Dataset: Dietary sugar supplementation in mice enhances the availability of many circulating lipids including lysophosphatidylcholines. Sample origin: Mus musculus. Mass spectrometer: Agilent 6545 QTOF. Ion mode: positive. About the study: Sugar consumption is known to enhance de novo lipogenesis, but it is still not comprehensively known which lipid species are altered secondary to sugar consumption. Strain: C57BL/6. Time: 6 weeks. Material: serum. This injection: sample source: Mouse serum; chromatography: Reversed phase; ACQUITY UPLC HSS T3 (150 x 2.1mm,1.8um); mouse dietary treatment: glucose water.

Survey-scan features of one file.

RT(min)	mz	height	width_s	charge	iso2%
23.38	930.9	5.2e3	5	1	21
23.42	942.9	4.0e4	6	1	15
23.42	877.7	1.4e4	5	1	16
23.42	974.8	1.7e3	18	-	-
23.43	872.8	1.7e5	6	1	12
23.43	956.9	1.0e4	6	1	18
23.43	969.9	9.8e3	2	1	7
23.45	898.8	8.4e4	7	1	-
23.47	980.9	1.8e3	4	-	-
23.48	922.8	2.1e5	4	1	16
23.48	992.9	3.1e4	5	1	-
23.48	927.7	1.2e4	6	1	-
23.48	1006.9	8.6e3	5	1	-
23.50	948.8	1.2e5	5	1	17
23.51	1018.9	1.4e4	5	1	21
23.51	953.8	6.8e3	6	1	21
23.51	1032.9	4.5e3	5	1	24
23.52	975.8	2.5e3	8	1	-
23.55	860.8	2.7e3	6	1	19
23.60	924.8	6.7e4	2	-	-
23.62	903.7	9.9e3	5	1	-
23.63	968.9	2.0e4	5	1	-
23.63	982.9	5.9e3	5	1	-
23.63	952.8	2.6e3	4	-	-
23.63	898.8	1.1e5	5	1	-
23.63	994.9	2.0e4	5	1	22
23.63	929.8	1.0e4	5	1	18
23.63	1008.9	6.2e3	5	1	22
23.64	924.8	1.3e5	4	1	16
23.64	849.8	2.4e4	1	-	-
23.65	893.8	3.1e3	2	1	-
23.67	1143.0	2.6e3	4	1	28
23.68	822.8	1.9e4	4	1	14
23.68	853.7	1.0e4	4	1	14
23.68	892.8	6.0e3	5	1	18
23.68	906.8	2.0e3	5	1	21
23.69	918.9	7.4e4	5	1	14
23.69	932.9	1.7e4	5	1	17
23.70	848.8	2.9e5	5	1	12
23.71	976.8	2.0e3	6	1	-
23.72	879.7	1.8e4	7	1	16
23.72	575.5	2.4e3	6	1	-
23.72	874.8	8.7e5	4	1	17
23.72	944.9	2.3e5	5	1	16
23.72	958.9	5.7e4	5	1	15
23.72	880.7	9.2e3	5	1	7
23.72	930.9	3.3e3	6	1	-
23.74	601.5	2.2e3	5	1	-
23.75	900.8	3.3e5	5	1	20
23.75	970.9	6.9e4	5	1	15
23.76	984.9	1.7e4	5	1	21
23.77	905.8	1.1e4	6	1	15
23.77	712.6	3.6e3	5	1	19
23.82	950.8	1.3e4	6	1	20
23.82	1020.9	2.6e3	5	1	-
23.82	955.8	1.7e3	5	-	-
23.85	862.8	5.3e3	5	1	19
23.85	836.8	1.8e3	2	1	-
23.86	996.9	4.0e3	5	-	-
23.88	952.8	2.8e3	3	-	-
23.89	888.8	5.2e3	5	1	21
23.89	958.9	3.2e3	5	-	-
23.89	726.6	1.9e3	6	1	-
23.91	367.3	2.1e3	5	1	-
23.93	996.9	2.0e4	5	1	21
23.93	693.6	1.5e4	3	1	12
23.93	931.8	6.2e3	6	1	21
23.93	1010.9	6.0e3	4	1	24
23.93	953.8	3.2e3	8	1	15
23.95	688.6	3.3e5	4	1	10
23.95	926.8	7.1e4	5	1	15
23.96	671.6	3.2e3	4	1	11
23.97	881.8	2.0e4	5	1	16
23.97	855.7	2.8e3	4	1	-
23.97	880.8	2.1e3	2	-	-
23.97	824.8	6.6e3	4	1	14
23.97	936.9	2.0e3	6	1	-
23.98	894.9	2.8e3	6	1	-
23.99	850.8	1.5e5	5	1	12
24.00	876.8	1.2e6	3	1	18
24.00	577.5	5.0e3	5	1	12
24.01	714.6	8.2e5	2	-	-
24.01	946.9	4.2e5	6	1	20
24.01	960.9	1.2e5	6	1	15
24.01	920.9	4.9e4	6	1	15
24.01	934.9	1.2e4	6	1	-
24.01	932.9	5.6e3	5	1	-
24.01	603.5	3.8e3	5	1	12
24.01	908.8	2.8e3	3	1	9
24.02	902.8	4.8e5	6	1	20
24.02	930.8	3.0e3	9	1	-
24.03	972.9	1.8e5	6	1	17
24.03	986.9	3.9e4	6	1	18
24.03	907.8	5.0e3	10	1	20
24.03	958.9	2.4e3	6	-	-
24.04	233.2	1.7e3	5	-	-
24.06	161.1	8.9e3	6	1	-
24.06	243.2	3.5e3	6	-	-
24.06	217.2	2.1e3	5	1	-
24.06	219.2	1.9e3	5	1	-
24.06	201.2	1.9e3	6	-	-
24.06	714.6	1.8e6	5	1	-
24.06	369.4	6.5e5	4	1	3
24.06	717.6	3.0e4	3	1	-
24.06	697.6	9.2e3	5	1	14
24.06	929.8	6.9e3	10	-	-
24.06	203.2	2.1e3	6	1	-
24.06	259.2	2.0e3	6	1	-
24.06	229.2	2.0e3	6	1	-
24.07	175.1	5.4e3	6	1	-
24.07	257.2	3.2e3	6	1	-
24.07	741.6	2.9e3	7	1	18
24.07	215.2	2.6e3	6	1	-
24.07	287.3	2.2e3	4	-	-
24.07	247.2	2.0e3	7	1	22
24.09	998.9	3.5e3	7	1	-
24.10	719.6	3.7e4	5	1	9
24.10	735.6	1.8e3	5	1	17
24.12	702.6	5.6e3	5	1	14
24.13	865.8	1.7e3	3	1	-
24.14	864.8	2.7e3	5	1	24
24.15	890.8	6.8e3	4	1	19
24.15	1316.1	1.7e3	2	1	-
24.16	664.6	1.0e5	3	1	8
24.16	669.6	4.3e3	2	1	13
24.16	916.8	2.1e3	4	1	-
24.17	695.6	1.9e4	3	-	-
24.17	383.4	7.6e3	5	1	-
24.18	728.6	1.7e4	5	1	12
24.18	287.3	2.4e3	2	-	-
24.21	247.2	5.2e3	6	-	-
24.21	233.2	4.0e3	6	1	-
24.21	193.2	3.5e3	6	-	-
24.21	261.3	2.6e3	5	1	-
24.22	690.6	2.9e6	2	1	11
24.22	673.6	4.7e4	5	1	9
24.22	175.1	1.4e4	6	1	10
24.22	243.2	9.1e3	6	1	22
24.22	215.2	6.0e3	6	1	-
24.22	203.2	5.1e3	6	1	-
24.22	189.2	4.9e3	6	1	26
24.22	219.2	4.5e3	6	1	-
24.22	718.6	3.4e3	7	1	-
24.22	273.3	3.3e3	6	1	14
24.22	386.4	3.0e3	6	1	-
24.22	205.2	2.8e3	7	1	-
24.22	221.2	2.4e3	5	-	-
24.22	313.3	2.0e3	6	1	-
24.23	369.4	1.9e6	4	1	3
24.23	693.6	5.2e4	5	1	-
24.23	161.1	2.6e4	6	1	12
24.23	1041.9	8.1e3	5	1	26
24.23	257.2	8.1e3	6	1	-
24.23	259.2	5.8e3	6	1	-
24.23	229.2	4.9e3	5	1	21
24.23	217.2	4.5e3	6	1	-
24.23	201.2	4.5e3	5	1	-
24.23	305.2	4.0e3	6	1	-
24.23	165.2	3.1e3	6	1	-
24.23	151.1	2.6e3	4	-	-
24.24	690.6	2.9e6	6	1	-
24.24	287.3	4.4e3	3	1	-
24.24	179.2	2.6e3	6	-	-
24.24	207.2	1.9e3	6	1	-
24.26	717.6	8.3e3	12	-	-
24.29	878.8	3.8e4	5	1	12
24.29	948.9	1.6e4	5	1	18
24.29	930.9	8.7e3	5	1	27
24.30	904.8	1.0e5	4	1	13
24.30	974.9	4.0e4	5	1	17
24.30	962.9	4.3e3	4	1	24
24.30	1000.9	3.1e3	6	1	26
24.30	852.8	2.1e3	5	1	20
24.31	988.9	1.0e4	5	1	19
24.31	1368.2	2.5e3	5	1	-
24.31	696.6	8.2e3	5	-	-
24.31	909.8	3.5e3	3	1	25
24.35	716.6	1.2e4	8	-	-
24.35	742.7	8.2e3	4	1	14
24.35	397.4	2.9e3	4	1	-
24.38	383.4	6.3e4	2	1	3
24.38	709.6	5.3e3	2	1	13
24.39	704.6	1.1e5	4	1	8
24.40	305.2	2.7e3	5	1	-
24.41	369.4	9.6e5	2	-	-
24.41	675.6	5.4e3	5	1	11
24.42	640.6	2.9e4	4	1	8
24.42	991.9	4.1e3	4	1	23
24.43	386.4	3.1e3	7	1	-
24.43	273.3	2.3e3	6	1	17
24.44	175.1	8.5e3	6	-	-
24.44	243.2	6.1e3	6	1	26
24.44	203.2	3.4e3	7	1	-
24.44	217.2	2.8e3	6	1	-
24.44	165.2	2.0e3	6	1	-
24.44	205.2	1.9e3	6	1	-
24.44	151.1	1.8e3	4	-	-
24.45	666.6	1.6e6	5	1	11
24.45	369.4	1.1e6	4	1	3
24.45	1017.9	2.6e4	4	1	23
